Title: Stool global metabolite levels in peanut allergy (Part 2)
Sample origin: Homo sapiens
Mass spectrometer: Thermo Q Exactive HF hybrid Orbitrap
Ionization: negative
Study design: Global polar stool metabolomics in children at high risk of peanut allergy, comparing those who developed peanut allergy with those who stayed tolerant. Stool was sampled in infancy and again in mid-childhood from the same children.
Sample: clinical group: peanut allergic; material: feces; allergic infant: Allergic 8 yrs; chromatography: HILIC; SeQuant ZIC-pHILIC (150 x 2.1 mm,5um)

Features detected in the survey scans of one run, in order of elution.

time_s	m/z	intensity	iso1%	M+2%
991	263.0971	5.2e4	14	-
991	103.0391	4.5e4	-	-
992	89.0085	6.1e4	-	-
992	111.0191	5.1e4	-	-
992	89.0389	4.3e4	-	-
996	96.9763	3.8e4	-	-
997	94.9960	3.8e4	-	-
1000	122.9667	1.7e5	-	-
1001	89.0079	6.0e4	-	-
1004	111.0191	4.9e4	-	-
1006	105.9350	4.6e4	-	-
1008	89.0084	6.3e4	-	-
1008	101.0234	5.7e4	-	-
1009	96.9763	3.8e4	-	-
1010	89.0383	6.5e4	-	-
1013	114.0551	5.9e4	-	-
1013	94.9919	4.5e4	-	-
1013	102.0551	3.9e4	-	-
1018	89.0080	6.4e4	-	-
1018	116.9276	4.0e4	-	-
1022	89.0389	6.5e4	-	-
1023	74.9927	1.8e5	-	-
1023	288.8865	4.2e4	-	-
1024	188.9389	2.5e5	-	-
1024	129.0550	4.6e4	-	-
1024	180.0873	4.1e4	-	-
1026	101.0234	5.3e4	-	-
1026	94.9627	4.4e4	-	-
1026	111.0191	4.2e4	-	-
1026	105.9351	4.2e4	-	-
1027	117.0184	1.1e5	-	-
1027	89.0081	6.4e4	-	-
1027	147.0291	5.6e4	-	-
1033	143.1071	1.5e5	7	-
1033	334.8960	4.3e4	-	-
1035	91.0388	5.3e4	-	-
1037	103.0391	4.1e4	-	-
1037	117.0549	4.1e4	-	-
1037	89.0393	4.1e4	-	-
1037	111.0191	4.1e4	-	-
1039	116.9276	4.6e4	-	-
1040	96.9764	4.3e4	-	-
1041	116.9278	4.1e4	-	-
1041	102.0551	4.1e4	-	-
1043	320.0620	7.3e4	14	-
1043	89.0385	6.7e4	-	-
1044	96.9763	4.2e4	-	-
1045	103.0391	4.1e4	-	-
1047	131.0707	6.6e4	-	-
1048	129.0549	4.8e4	-	-
1055	111.0191	4.1e4	-	-
1057	183.1246	6.9e4	13	-
1058	246.1204	6.2e4	-	-
1059	89.0080	6.4e4	-	-
1059	94.9626	4.3e4	-	-
1061	105.9350	4.9e4	-	-
1061	102.0550	4.6e4	-	-
1061	116.9277	4.5e4	-	-
1062	96.9763	3.9e4	-	-
1063	89.0386	6.6e4	-	-
1063	117.0549	4.1e4	-	-
1067	96.9763	4.1e4	-	-
1068	129.0550	4.9e4	-	-
1070	87.0077	7.5e4	-	-
1073	111.0191	4.2e4	-	-
1073	96.9763	4.1e4	-	-
1075	89.0083	6.4e4	-	-
1075	96.9591	3.8e4	-	-
1076	91.0389	6.1e4	-	-
1076	171.1385	5.0e4	-	-
1076	98.0237	4.2e4	-	-
1076	94.9632	3.9e4	-	-
1077	92.0205	6.4e4	-	-
1079	140.9649	8.8e4	7	-
1080	121.0287	1.5e5	-	-
1080	116.9277	5.7e4	-	-
1083	101.0234	5.5e4	-	-
1085	134.9604	7.5e4	-	-
1085	87.0077	6.6e4	-	-
1085	235.9533	6.5e4	-	-
1085	103.0390	3.8e4	-	-
1088	94.9919	4.8e4	-	-
1089	105.9350	4.7e4	-	-
1092	91.0389	5.6e4	-	-
1092	246.9296	5.5e4	-	-
1097	394.8507	4.3e4	-	-
1101	89.0079	6.4e4	-	-
1101	96.9763	3.8e4	-	-
1102	121.0286	1.2e5	-	-
1102	111.0191	4.5e4	-	-
1102	103.0391	3.8e4	-	-
1106	89.0385	6.8e4	-	-
1106	94.9961	3.7e4	-	-
1108	116.9277	5.3e4	-	-
1108	101.0234	5.0e4	-	-
1108	96.9763	3.8e4	-	-
1110	114.0552	5.4e4	-	-
1112	89.0388	5.9e4	-	-
1112	94.9919	5.5e4	-	-
1114	102.0551	4.4e4	-	-
1115	89.0083	6.6e4	-	-
1115	288.8865	4.6e4	-	-
1116	328.8790	5.3e4	-	-
1120	122.9667	1.6e5	-	-
1120	294.9034	6.9e4	-	-
1120	262.9074	4.8e4	-	-
1120	96.9591	4.6e4	-	-
1122	89.0083	6.5e4	-	-
1123	94.9630	4.1e4	-	-
1123	247.9117	4.0e4	-	-
1124	228.9315	1.6e5	-	-
1124	140.9649	9.5e4	-	-
1125	222.9145	1.2e5	-	-
1127	102.0551	4.1e4	-	-
1128	111.0192	4.3e4	-	-
1129	114.0552	4.6e4	-	-
1132	156.9425	2.1e5	-	-
1132	74.9927	1.8e5	-	-
1132	122.9667	1.6e5	-	-
1132	180.9576	7.3e4	-	-
1133	91.0389	5.0e4	-	-
1141	101.0234	5.5e4	-	-
1143	89.0384	7.2e4	-	-
1143	91.0388	6.2e4	-	-
1143	96.9763	4.3e4	-	-
1143	94.9961	3.9e4	-	-
1145	115.0756	1.3e5	6	-
1146	143.1071	1.7e5	-	-
1146	121.0287	1.6e5	-	-
1146	92.0205	6.6e4	-	-
1146	102.0550	4.0e4	-	-
1149	114.0551	4.8e4	-	-
1150	87.0077	7.3e4	-	-
1150	93.0178	4.5e4	-	-
1150	159.0656	3.9e4	-	-
1151	94.9627	4.2e4	-	-
1152	145.0654	9.0e4	-	-
1155	111.0190	5.0e4	-	-
1155	115.0391	4.1e4	-	-
1156	230.0755	1.2e5	7	-
1156	117.0184	7.6e4	-	-
1156	291.0550	7.5e4	11	-
1156	89.0078	6.8e4	-	-
1157	153.1118	9.0e4	-	-
1157	89.0384	7.7e4	-	-
1157	93.0003	6.6e4	-	-
1157	203.0883	5.5e4	16	18
1157	101.0233	5.2e4	-	-
1157	123.9013	3.8e4	-	-
1159	185.0902	2.3e5	6	-
1159	229.0803	2.3e5	6	4
1159	313.1856	1.2e5	-	-
1159	251.0623	9.4e4	10	-
1159	219.0660	7.8e4	4	-
1159	91.0388	5.7e4	-	-
1159	96.9763	4.3e4	-	-
1160	164.0711	6.7e4	-	-
1160	93.0178	5.0e4	-	-
1160	103.0391	4.6e4	-	-
1160	285.0380	4.5e4	-	-
1161	145.1295	9.7e4	4	-
1161	145.0661	9.0e4	-	-
1161	96.9591	5.5e4	-	-
1162	128.0345	4.7e4	-	-
1162	94.9629	4.6e4	-	-
1164	319.0633	5.1e4	-	-
1164	105.9350	4.8e4	-	-
1164	159.0656	4.5e4	-	-
1164	117.0548	4.4e4	-	-
1164	169.0976	3.8e4	-	-
1165	89.0083	7.5e4	-	-
1165	98.0237	4.4e4	-	-
1165	111.0191	4.3e4	-	-
1166	101.0234	5.7e4	-	-
1166	114.0552	5.7e4	-	-
1166	357.0267	5.4e4	-	-
1166	199.1698	3.8e4	-	-
1167	131.0706	8.2e4	-	-
1167	89.0388	7.6e4	-	-
1167	129.0550	6.3e4	-	-
1167	94.9632	4.3e4	-	-
1167	94.9965	3.9e4	-	-
1170	157.1228	1.6e5	-	-
1170	105.9350	4.9e4	-	-
1172	94.9918	7.5e4	-	-
1172	91.0389	6.2e4	-	-
1172	101.0234	5.2e4	-	-
1175	103.0390	4.1e4	-	-
1176	172.9574	1.7e5	-	-
1176	171.1385	6.6e4	-	-
1176	114.0552	4.5e4	-	-
1176	115.0393	4.0e4	-	-
1177	102.0550	3.8e4	-	-
1178	89.0080	6.9e4	-	-
1178	89.0382	5.9e4	-	-
1178	93.0178	3.9e4	-	-
1181	114.0551	4.1e4	-	-
1193	89.0383	7.1e4	-	-
1193	75.0076	4.1e4	-	-
1194	102.0550	3.9e4	-	-
